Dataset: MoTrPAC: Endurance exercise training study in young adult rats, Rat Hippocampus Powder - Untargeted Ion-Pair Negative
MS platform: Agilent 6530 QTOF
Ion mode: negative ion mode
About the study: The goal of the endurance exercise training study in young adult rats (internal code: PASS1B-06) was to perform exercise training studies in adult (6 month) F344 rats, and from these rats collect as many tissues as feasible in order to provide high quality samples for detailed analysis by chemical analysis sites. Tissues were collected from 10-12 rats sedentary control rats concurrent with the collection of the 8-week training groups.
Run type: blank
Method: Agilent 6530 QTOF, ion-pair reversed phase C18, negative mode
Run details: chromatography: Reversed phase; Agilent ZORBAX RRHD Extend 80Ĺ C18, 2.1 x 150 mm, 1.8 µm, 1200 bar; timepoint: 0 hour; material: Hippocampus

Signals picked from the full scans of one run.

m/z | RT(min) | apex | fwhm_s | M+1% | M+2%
838.561 | 17.10 | 3.3e3 | 26 | - | -
918.552 | 17.10 | 2.7e3 | 23 | - | -
1090.478 | 17.12 | 7.2e3 | 16 | - | -
914.575 | 17.12 | 5.1e3 | 17 | - | -
1175.455 | 17.12 | 5.0e3 | 16 | 46 | -
982.991 | 17.14 | 1.3e5 | 6 | 19 | 4
980.017 | 17.14 | 7.1e4 | 5 | 22 | 3
832.571 | 17.14 | 5.3e4 | 18 | 52 | 18
920.523 | 17.14 | 1.4e4 | 16 | 49 | 19
835.546 | 17.15 | 7.1e4 | 18 | 50 | 16
917.550 | 17.15 | 5.5e3 | 19 | - | -
945.542 | 17.19 | 2.5e3 | 6 | - | -
409.311 | 17.24 | 3.7e3 | 8 | - | -
793.580 | 17.27 | 7.2e3 | 44 | - | -
945.537 | 17.34 | 4.8e3 | 12 | - | -
880.631 | 17.39 | 9.1e3 | 25 | - | -
780.547 | 17.39 | 2.7e3 | 6 | - | -
725.630 | 17.40 | 2.1e3 | 6 | - | -
787.609 | 17.49 | 4.1e4 | 29 | - | -
822.609 | 17.49 | 1.2e4 | 29 | - | -
